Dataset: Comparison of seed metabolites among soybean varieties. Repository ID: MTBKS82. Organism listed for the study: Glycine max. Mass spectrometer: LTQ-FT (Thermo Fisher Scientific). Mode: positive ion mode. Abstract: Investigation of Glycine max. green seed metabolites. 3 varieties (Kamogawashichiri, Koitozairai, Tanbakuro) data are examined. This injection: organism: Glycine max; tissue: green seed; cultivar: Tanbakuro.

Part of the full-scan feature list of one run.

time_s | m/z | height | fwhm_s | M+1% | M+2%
1487 | 507.113 | 3.2e3 | 13 | - | -
1487 | 811.375 | 1.5e3 | 42 | - | -
1490 | 1191.581 | 3.3e3 | 13 | - | -
1490 | 266.232 | 2.2e3 | 10 | - | -
1490 | 249.206 | 1.9e3 | 39 | - | -
1490 | 551.854 | 1.7e3 | 23 | - | -
1490 | 541.282 | 1.4e3 | 26 | - | -
1490 | 1121.735 | 1.0e3 | 26 | - | -
1490 | 379.029 | 9.5e2 | 72 | - | -
1492 | 224.186 | 3.9e3 | 13 | - | -
1492 | 304.634 | 1.7e3 | 264 | - | -
1495 | 1092.618 | 3.4e3 | 18 | 33 | -
1495 | 608.274 | 1.3e3 | 39 | - | -
1495 | 641.275 | 1.1e3 | 18 | - | -
1495 | 505.124 | 1.1e3 | 23 | - | -
1495 | 625.249 | 8.5e2 | 29 | - | -
1497 | 505.141 | 5.0e3 | 10 | - | -
1497 | 874.408 | 4.3e3 | 8 | - | -
1497 | 505.117 | 4.0e3 | 8 | - | -
1497 | 1091.401 | 3.5e3 | 18 | - | -
1497 | 377.041 | 2.1e3 | 39 | - | -
1497 | 1102.646 | 7.2e2 | 13 | - | -
1500 | 266.233 | 1.8e3 | 16 | - | -
1500 | 1103.572 | 1.4e3 | 31 | - | -
1502 | 379.038 | 3.3e3 | 45 | - | -
1505 | 198.185 | 1.1e3 | 65 | - | -
1508 | 376.019 | 2.3e3 | 32 | - | -
1508 | 1104.708 | 1.3e3 | 37 | - | -
1508 | 1119.643 | 1.0e3 | 112 | - | -
1508 | 1102.580 | 8.1e2 | 16 | - | -
1510 | 1140.657 | 4.9e3 | 109 | 41 | -
1510 | 966.434 | 1.2e3 | 29 | - | -
1513 | 810.461 | 2.1e3 | 201 | 39 | -
1513 | 1123.708 | 1.6e3 | 48 | - | -
1513 | 1139.563 | 1.0e3 | 82 | 75 | -
1516 | 810.395 | 1.9e3 | 71 | - | -
1516 | 377.042 | 1.6e3 | 34 | - | -
1516 | 810.850 | 1.3e3 | 143 | - | -
1518 | 551.341 | 8.7e2 | 21 | - | -
1521 | 1075.492 | 4.2e3 | 11 | 57 | -
1521 | 1075.613 | 3.9e3 | 11 | - | -
1521 | 378.016 | 2.0e3 | 13 | - | -
1521 | 1076.458 | 1.8e3 | 13 | - | -
1521 | 391.288 | 1.5e3 | 39 | - | -
1521 | 810.986 | 8.8e2 | 21 | - | -
1524 | 224.186 | 1.4e3 | 16 | - | -
1524 | 117.589 | 9.5e2 | 58 | - | -
1524 | 610.233 | 8.1e2 | 58 | - | -
1527 | 1177.568 | 5.0e3 | 8 | 38 | -
1527 | 811.444 | 1.0e3 | 111 | - | -
1527 | 266.227 | 8.1e2 | 51 | - | -
1529 | 625.295 | 3.5e3 | 13 | - | -
1529 | 236.184 | 1.9e3 | 49 | - | -
1532 | 378.040 | 3.2e3 | 37 | - | -
1532 | 811.920 | 2.6e3 | 100 | - | -
1532 | 1091.567 | 2.3e3 | 21 | 78 | -
1532 | 1395.512 | 1.6e3 | 16 | - | -
1532 | 698.839 | 7.1e2 | 22 | - | -
1534 | 1396.152 | 3.6e3 | 16 | - | -
1534 | 1287.606 | 2.8e3 | 13 | 76 | -
1534 | 1395.593 | 1.8e3 | 16 | - | -
1534 | 1404.662 | 1.8e3 | 16 | - | -
1534 | 1107.610 | 1.4e3 | 16 | - | -
1537 | 376.019 | 2.1e3 | 21 | - | -
1537 | 1119.693 | 2.0e3 | 52 | - | -
1537 | 266.233 | 2.0e3 | 21 | - | -
1537 | 198.185 | 1.2e3 | 32 | - | -
1537 | 1119.630 | 7.4e2 | 21 | - | -
1540 | 810.371 | 2.6e3 | 128 | - | -
1540 | 405.203 | 9.9e2 | 87 | - | -
1543 | 959.522 | 1.7e3 | 38 | - | -
1545 | 266.233 | 1.7e3 | 27 | - | -
1545 | 810.827 | 1.2e3 | 271 | - | -
1545 | 379.032 | 7.3e2 | 24 | - | -
1545 | 376.013 | 7.1e2 | 40 | - | -
1548 | 540.612 | 2.9e3 | 57 | - | -
1548 | 304.640 | 1.7e3 | 41 | - | -
1548 | 784.954 | 1.4e3 | 30 | - | -
1548 | 1118.552 | 1.3e3 | 92 | - | -
1548 | 610.299 | 1.1e3 | 103 | - | -
1548 | 1146.750 | 8.4e2 | 20 | - | -
1551 | 1075.571 | 4.4e3 | 11 | - | -
1551 | 630.306 | 3.6e3 | 11 | - | -
1551 | 773.348 | 1.6e3 | 22 | - | -
1551 | 810.393 | 1.6e3 | 28 | 81 | -
1553 | 363.665 | 3.1e3 | 11 | - | -
1553 | 377.041 | 2.2e3 | 20 | - | -
1553 | 1118.856 | 1.4e3 | 57 | - | -
1553 | 188.018 | 1.1e3 | 22 | - | -
1553 | 1139.745 | 9.7e2 | 66 | - | -
1553 | 609.320 | 8.0e2 | 41 | - | -
1556 | 1161.571 | 4.4e3 | 14 | 67 | -
1556 | 1379.652 | 3.7e3 | 25 | - | -
1556 | 378.016 | 2.6e3 | 101 | - | -
1556 | 1494.594 | 1.4e3 | 41 | - | -
1556 | 378.050 | 1.1e3 | 63 | - | -
1556 | 811.389 | 7.4e2 | 23 | - | -
1559 | 382.029 | 1.3e3 | 222 | - | -
1559 | 610.212 | 1.1e3 | 39 | - | -
1562 | 698.293 | 4.6e3 | 9 | 69 | -
1562 | 377.022 | 8.6e2 | 25 | - | -
1562 | 559.342 | 7.2e2 | 49 | - | -
1565 | 1417.154 | 3.9e3 | 17 | - | -
1565 | 1395.512 | 2.0e3 | 11 | - | -
1565 | 1104.710 | 1.6e3 | 25 | - | -
1565 | 540.592 | 9.8e2 | 41 | - | -
1565 | 266.227 | 8.9e2 | 14 | - | -
1565 | 1120.784 | 8.5e2 | 57 | - | -
1570 | 609.267 | 2.1e3 | 221 | - | -
1570 | 198.185 | 1.5e3 | 33 | - | -
1573 | 379.039 | 3.2e3 | 82 | - | -
1573 | 304.641 | 1.4e3 | 48 | - | -
1573 | 522.361 | 1.2e3 | 41 | - | -
1576 | 1102.750 | 1.9e3 | 183 | - | -
1576 | 1139.614 | 1.2e3 | 102 | - | -
1579 | 541.282 | 1.7e3 | 70 | - | -
1579 | 1494.582 | 1.6e3 | 22 | - | -
1579 | 810.895 | 1.4e3 | 76 | - | -
1579 | 405.448 | 1.1e3 | 30 | - | -
1579 | 1103.617 | 9.5e2 | 35 | - | -
1579 | 1118.599 | 7.3e2 | 25 | - | -
1581 | 1124.681 | 2.5e3 | 73 | - | -
1581 | 376.048 | 2.0e3 | 146 | - | -
1581 | 810.943 | 2.0e3 | 204 | - | -
1581 | 265.137 | 1.4e3 | 13 | - | -
1581 | 266.223 | 7.3e2 | 24 | - | -
1584 | 690.328 | 4.9e3 | 16 | 34 | -
1584 | 959.522 | 3.4e3 | 13 | - | -
1584 | 469.354 | 3.1e3 | 186 | - | -
1584 | 376.053 | 9.7e2 | 101 | - | -
1586 | 609.295 | 3.2e3 | 217 | - | -
1586 | 376.019 | 2.3e3 | 52 | - | -
1586 | 1317.614 | 2.1e3 | 13 | - | -
1586 | 625.263 | 9.3e2 | 73 | - | -
1589 | 1015.515 | 2.4e3 | 11 | - | -
1589 | 470.358 | 1.7e3 | 55 | - | -
1589 | 1125.683 | 9.3e2 | 16 | - | -
1589 | 188.018 | 7.3e2 | 30 | - | -
1592 | 811.444 | 1.0e3 | 78 | - | -
1595 | 380.027 | 1.2e3 | 122 | - | -
1595 | 540.926 | 9.8e2 | 38 | - | -
1597 | 1119.639 | 1.5e3 | 49 | - | -
1597 | 1133.745 | 1.4e3 | 138 | - | -
1600 | 1102.617 | 1.4e3 | 158 | - | -
1600 | 1233.549 | 1.1e3 | 21 | - | -
1600 | 1124.712 | 1.1e3 | 68 | - | -
1600 | 235.169 | 1.0e3 | 27 | - | -
1600 | 377.031 | 1.0e3 | 46 | - | -
1600 | 610.247 | 8.4e2 | 71 | - | -
1603 | 811.920 | 2.5e3 | 62 | - | -
1603 | 1233.702 | 1.4e3 | 16 | - | -
1603 | 559.342 | 9.4e2 | 11 | - | -
1605 | 376.019 | 2.4e3 | 19 | - | -
1605 | 236.184 | 2.3e3 | 65 | - | -
1605 | 666.310 | 1.9e3 | 11 | - | -
1605 | 610.234 | 7.5e2 | 13 | - | -
1608 | 617.300 | 3.4e3 | 13 | 64 | -
1608 | 522.356 | 2.6e3 | 60 | - | -
1608 | 810.395 | 2.0e3 | 63 | - | -
1608 | 1132.742 | 1.7e3 | 62 | - | -
1608 | 1233.655 | 1.2e3 | 19 | - | -
1608 | 1102.577 | 1.2e3 | 57 | - | -
1608 | 198.185 | 1.1e3 | 46 | - | -
1608 | 811.465 | 1.1e3 | 76 | - | -
1608 | 189.015 | 8.9e2 | 54 | - | -
1608 | 625.291 | 8.3e2 | 60 | - | -
1611 | 813.464 | 2.2e3 | 16 | - | -
1611 | 377.041 | 2.0e3 | 122 | - | -
1611 | 1119.554 | 1.7e3 | 16 | - | -
1611 | 1234.096 | 1.7e3 | 13 | - | -
1611 | 380.022 | 1.4e3 | 179 | - | -
1616 | 1119.692 | 1.9e3 | 76 | - | -
1616 | 559.354 | 9.5e2 | 19 | - | -
1619 | 810.441 | 2.5e3 | 333 | - | -
1619 | 379.029 | 9.5e2 | 67 | - | -
1622 | 609.255 | 3.9e3 | 269 | - | -
1622 | 1317.683 | 2.2e3 | 19 | - | -
1622 | 380.038 | 1.7e3 | 184 | - | -
1622 | 810.349 | 1.5e3 | 143 | - | -
1622 | 659.843 | 1.3e3 | 11 | - | -
1622 | 1139.615 | 1.1e3 | 33 | - | -
1622 | 610.301 | 7.5e2 | 35 | - | -
1622 | 236.179 | 7.3e2 | 35 | - | -
1624 | 376.019 | 2.4e3 | 22 | - | -
1624 | 810.873 | 2.4e3 | 220 | - | -
1624 | 1317.494 | 2.2e3 | 11 | 65 | -
1624 | 810.326 | 1.5e3 | 122 | - | -
1624 | 380.022 | 1.4e3 | 46 | - | -
1624 | 405.197 | 1.3e3 | 130 | - | -
1624 | 224.186 | 1.3e3 | 46 | - | -
1624 | 659.796 | 1.1e3 | 16 | - | -
1627 | 810.394 | 2.0e3 | 48 | - | -
1627 | 1123.708 | 1.8e3 | 43 | - | -
1627 | 188.017 | 1.1e3 | 35 | - | -
1627 | 810.986 | 8.6e2 | 33 | - | -
1627 | 380.012 | 8.5e2 | 13 | - | -
1630 | 608.274 | 1.2e3 | 30 | - | -
1635 | 1086.607 | 1.2e3 | 27 | - | -
1635 | 1140.703 | 1.0e3 | 25 | - | -
1635 | 811.379 | 7.6e2 | 24 | - | -
1638 | 715.557 | 1.4e3 | 19 | - | -
1638 | 304.641 | 1.2e3 | 36 | - | -
1638 | 405.448 | 1.0e3 | 24 | - | -
1638 | 1061.554 | 1.0e3 | 16 | - | -
1641 | 813.464 | 4.7e3 | 11 | - | -
1641 | 496.340 | 3.7e3 | 71 | - | -
1641 | 1085.521 | 3.5e3 | 19 | 80 | -
1641 | 1233.486 | 2.6e3 | 11 | - | -
1643 | 266.232 | 1.9e3 | 87 | - | -
1643 | 609.242 | 1.3e3 | 165 | - | -
1646 | 540.947 | 3.1e3 | 70 | - | -
1646 | 497.343 | 3.0e3 | 51 | - | -
1646 | 626.280 | 1.5e3 | 33 | - | -
1646 | 611.287 | 1.4e3 | 19 | - | -
1646 | 610.234 | 9.3e2 | 14 | - | -
1646 | 381.026 | 7.7e2 | 30 | - | -
1649 | 198.185 | 1.4e3 | 73 | - | -
1649 | 496.323 | 1.2e3 | 68 | - | -
1651 | 625.249 | 1.1e3 | 128 | - | -
1654 | 376.054 | 1.0e3 | 18 | - | -
1657 | 1437.370 | 4.4e3 | 16 | 147 | -
1657 | 331.102 | 2.8e3 | 13 | - | -
1657 | 718.796 | 2.4e3 | 10 | - | -
1657 | 391.284 | 2.3e3 | 103 | - | -
1657 | 975.388 | 2.1e3 | 13 | 60 | -
1657 | 719.047 | 2.0e3 | 10 | - | -
1657 | 975.422 | 2.0e3 | 13 | - | -
1657 | 718.814 | 1.7e3 | 10 | - | -
1659 | 1446.172 | 4.7e3 | 13 | 142 | -
1659 | 1437.447 | 3.7e3 | 16 | 137 | -
1659 | 975.453 | 3.3e3 | 21 | 65 | -
1659 | 975.555 | 2.5e3 | 16 | 63 | -
1659 | 1439.455 | 2.5e3 | 13 | - | -
1659 | 359.661 | 2.0e3 | 13 | - | -
1659 | 720.858 | 1.4e3 | 13 | - | -
1659 | 719.247 | 1.3e3 | 16 | - | -
1659 | 359.667 | 1.2e3 | 19 | - | -
1659 | 378.011 | 9.2e2 | 21 | - | -
1662 | 378.016 | 2.7e3 | 29 | - | -
1662 | 975.585 | 2.5e3 | 16 | 50 | -
1662 | 504.171 | 2.3e3 | 16 | - | -
1662 | 359.657 | 2.1e3 | 16 | - | -
1662 | 359.912 | 1.7e3 | 16 | - | -
1662 | 359.908 | 1.6e3 | 13 | - | -
1662 | 188.017 | 1.2e3 | 65 | - | -
1662 | 376.011 | 7.1e2 | 46 | - | -
1665 | 188.017 | 1.2e3 | 70 | - | -
1667 | 376.019 | 2.5e3 | 52 | - | -
1667 | 811.920 | 2.4e3 | 89 | - | -
1667 | 1101.785 | 2.0e3 | 509 | - | -
1667 | 610.259 | 1.4e3 | 381 | - | -
1670 | 609.242 | 1.1e3 | 84 | - | -
1673 | 524.372 | 2.6e3 | 141 | - | -
1673 | 376.032 | 2.0e3 | 278 | - | -
1673 | 236.185 | 1.7e3 | 28 | - | -
1676 | 1055.545 | 5.0e3 | 11 | - | -
1676 | 1363.658 | 2.8e3 | 14 | - | -
1676 | 380.022 | 1.2e3 | 25 | - | -
1676 | 625.248 | 8.2e2 | 33 | - | -
1678 | 266.227 | 8.4e2 | 111 | - | -
1681 | 711.352 | 4.9e3 | 14 | 44 | -
1681 | 1421.520 | 4.3e3 | 11 | 93 | -
1681 | 1091.566 | 3.5e3 | 11 | 48 | -
1681 | 959.460 | 2.5e3 | 14 | - | -
1681 | 1102.536 | 1.4e3 | 197 | - | -
1681 | 959.427 | 1.2e3 | 17 | - | -
1684 | 711.298 | 5.0e3 | 14 | 69 | -
1684 | 1431.183 | 4.7e3 | 11 | - | -
1684 | 1422.240 | 4.2e3 | 11 | 113 | -
1684 | 711.369 | 3.4e3 | 14 | 55 | -
1684 | 378.016 | 3.0e3 | 22 | - | -
1684 | 1364.664 | 2.9e3 | 14 | - | -
1684 | 710.832 | 2.0e3 | 11 | - | -
1684 | 720.847 | 1.9e3 | 17 | - | -
1684 | 959.559 | 1.8e3 | 11 | - | -
1684 | 711.314 | 1.7e3 | 17 | - | -
1684 | 711.262 | 1.7e3 | 11 | 59 | -
1684 | 810.398 | 1.2e3 | 30 | - | -
1684 | 1103.753 | 7.9e2 | 28 | - | -
1687 | 813.464 | 3.5e3 | 14 | - | -
1687 | 704.325 | 3.3e3 | 11 | - | -
1687 | 1118.551 | 1.4e3 | 58 | - | -
1690 | 379.039 | 4.0e3 | 292 | - | -
1690 | 1252.601 | 3.8e3 | 14 | 135 | -
1690 | 304.634 | 1.7e3 | 108 | - | -
1692 | 1083.505 | 3.9e3 | 8 | - | -
1692 | 609.269 | 2.4e3 | 65 | - | -
1695 | 810.895 | 1.3e3 | 22 | - | -
1698 | 609.228 | 1.3e3 | 44 | - | -
1700 | 304.638 | 1.2e3 | 79 | - | -
1700 | 610.295 | 1.1e3 | 33 | - | -
1700 | 304.642 | 8.6e2 | 32 | - | -
1700 | 377.030 | 8.0e2 | 27 | - | -
1703 | 687.290 | 5.0e3 | 11 | 68 | -
1703 | 1099.536 | 3.6e3 | 11 | 45 | -
1703 | 378.049 | 1.1e3 | 49 | - | -
1703 | 610.247 | 7.2e2 | 24 | - | -
1706 | 1363.657 | 3.3e3 | 14 | - | -
1706 | 1119.860 | 1.2e3 | 46 | - | -
1706 | 1121.733 | 1.2e3 | 44 | - | -
1706 | 811.331 | 8.2e2 | 35 | - | -
1709 | 1132.742 | 2.5e3 | 48 | 73 | -
1709 | 607.266 | 1.5e3 | 41 | - | -
1709 | 1119.642 | 1.1e3 | 71 | - | -
1712 | 469.354 | 3.2e3 | 59 | 41 | -
1712 | 551.352 | 2.5e3 | 52 | 63 | -
1712 | 266.233 | 2.4e3 | 32 | - | -
1712 | 1141.659 | 2.3e3 | 22 | - | -
1712 | 1125.686 | 1.2e3 | 34 | - | -
1712 | 405.197 | 1.1e3 | 76 | - | -
1712 | 1140.702 | 1.0e3 | 37 | - | -
1714 | 540.613 | 2.7e3 | 65 | - | -
1714 | 1139.614 | 1.3e3 | 48 | - | -
1714 | 1118.853 | 1.3e3 | 40 | - | -
1714 | 559.353 | 9.7e2 | 37 | - | -
1717 | 1273.628 | 1.6e3 | 11 | - | -
1719 | 696.328 | 4.5e3 | 11 | - | -
1719 | 466.293 | 3.0e3 | 51 | - | -
1719 | 745.504 | 1.3e3 | 56 | - | -
1719 | 811.444 | 1.2e3 | 73 | - | -
1719 | 377.043 | 1.1e3 | 21 | - | -
1719 | 449.257 | 8.9e2 | 24 | - | -
1719 | 449.246 | 8.2e2 | 32 | - | -
1722 | 541.281 | 1.9e3 | 46 | - | -
1722 | 391.292 | 8.4e2 | 21 | - | -
1725 | 943.527 | 3.2e3 | 13 | - | -
1725 | 449.274 | 1.2e3 | 69 | - | -
1725 | 1101.824 | 1.1e3 | 70 | - | -
1725 | 1083.503 | 9.2e2 | 13 | - | -
1727 | 1087.538 | 4.1e3 | 13 | 60 | -
1727 | 378.016 | 2.5e3 | 59 | - | -
1727 | 506.175 | 2.0e3 | 11 | - | -
1727 | 610.296 | 1.4e3 | 27 | - | -
1727 | 449.282 | 1.3e3 | 21 | - | -
1727 | 188.017 | 1.1e3 | 76 | - | -
1727 | 1123.551 | 8.7e2 | 24 | - | -
1727 | 380.012 | 7.7e2 | 18 | - | -
1730 | 1123.677 | 4.6e3 | 59 | 73 | -
1730 | 449.271 | 1.8e3 | 38 | - | -
1730 | 609.268 | 1.6e3 | 29 | - | -
1730 | 449.239 | 1.1e3 | 78 | - | -
1733 | 1119.818 | 1.9e3 | 242 | - | -
1733 | 449.252 | 1.3e3 | 86 | - | -
1733 | 1084.507 | 9.9e2 | 21 | - | -
1733 | 811.353 | 9.2e2 | 26 | - | -
1733 | 1140.575 | 9.0e2 | 16 | - | -
1735 | 1123.705 | 1.9e3 | 24 | - | -
1735 | 467.296 | 1.4e3 | 59 | - | -
1738 | 1101.553 | 3.4e3 | 16 | 49 | -
1738 | 236.184 | 3.0e3 | 13 | - | -
1738 | 376.019 | 2.5e3 | 73 | - | -
1738 | 1101.532 | 1.6e3 | 203 | - | -
1741 | 1118.776 | 2.4e3 | 13 | 72 | -
1741 | 1146.756 | 1.4e3 | 32 | - | -
1743 | 236.185 | 2.2e3 | 24 | - | -
1746 | 198.185 | 1.4e3 | 81 | - | -
1746 | 811.374 | 1.3e3 | 61 | - | -
1746 | 610.311 | 1.2e3 | 42 | - | -
1749 | 638.322 | 4.1e3 | 16 | - | -
1749 | 638.335 | 2.7e3 | 14 | 64 | -
1749 | 1292.631 | 2.2e3 | 11 | 131 | -
1749 | 813.491 | 1.5e3 | 11 | - | -
1749 | 811.465 | 1.2e3 | 51 | - | -
1749 | 637.736 | 1.1e3 | 11 | - | -
1751 | 1275.882 | 4.3e3 | 14 | 126 | -
1751 | 637.777 | 3.6e3 | 11 | 102 | -
1751 | 813.420 | 2.7e3 | 11 | - | -
1751 | 1277.676 | 2.5e3 | 11 | - | -
1751 | 638.250 | 2.3e3 | 14 | 78 | -
1751 | 638.765 | 2.2e3 | 11 | - | -
1751 | 331.102 | 2.2e3 | 16 | - | -
1751 | 646.817 | 2.0e3 | 16 | - | -
1751 | 266.233 | 2.0e3 | 22 | - | -
1751 | 504.171 | 1.8e3 | 16 | - | -
1751 | 810.394 | 1.5e3 | 27 | 87 | -
1751 | 1104.713 | 1.4e3 | 30 | - | -
1751 | 524.379 | 1.1e3 | 24 | - | -
1751 | 1119.601 | 8.7e2 | 43 | - | -
1754 | 249.206 | 1.8e3 | 138 | - | -
1754 | 379.029 | 1.0e3 | 111 | - | -
1757 | 810.873 | 2.4e3 | 229 | - | -
1757 | 810.828 | 1.4e3 | 100 | - | -
1760 | 551.854 | 1.3e3 | 16 | - | -
1760 | 1139.703 | 1.2e3 | 16 | - | -
1762 | 559.344 | 9.3e2 | 43 | - | -
1765 | 609.265 | 2.1e3 | 133 | - | -
1765 | 569.128 | 1.8e3 | 11 | - | -
1765 | 1140.621 | 8.3e2 | 11 | - | -
1770 | 1146.756 | 1.3e3 | 27 | - | -
1770 | 1103.679 | 1.3e3 | 21 | - | -
1770 | 1101.823 | 1.1e3 | 19 | - | -
1770 | 1120.821 | 7.0e2 | 13 | - | -
1773 | 1125.683 | 1.3e3 | 13 | - | -
1775 | 1061.553 | 4.8e3 | 11 | 43 | -
1775 | 1102.790 | 1.8e3 | 19 | - | -
1775 | 1102.581 | 1.0e3 | 46 | - | -
1775 | 266.227 | 7.9e2 | 38 | - | -
1778 | 1245.487 | 2.7e3 | 11 | - | -
1778 | 610.233 | 1.1e3 | 105 | - | -
1778 | 224.186 | 1.1e3 | 35 | - | -
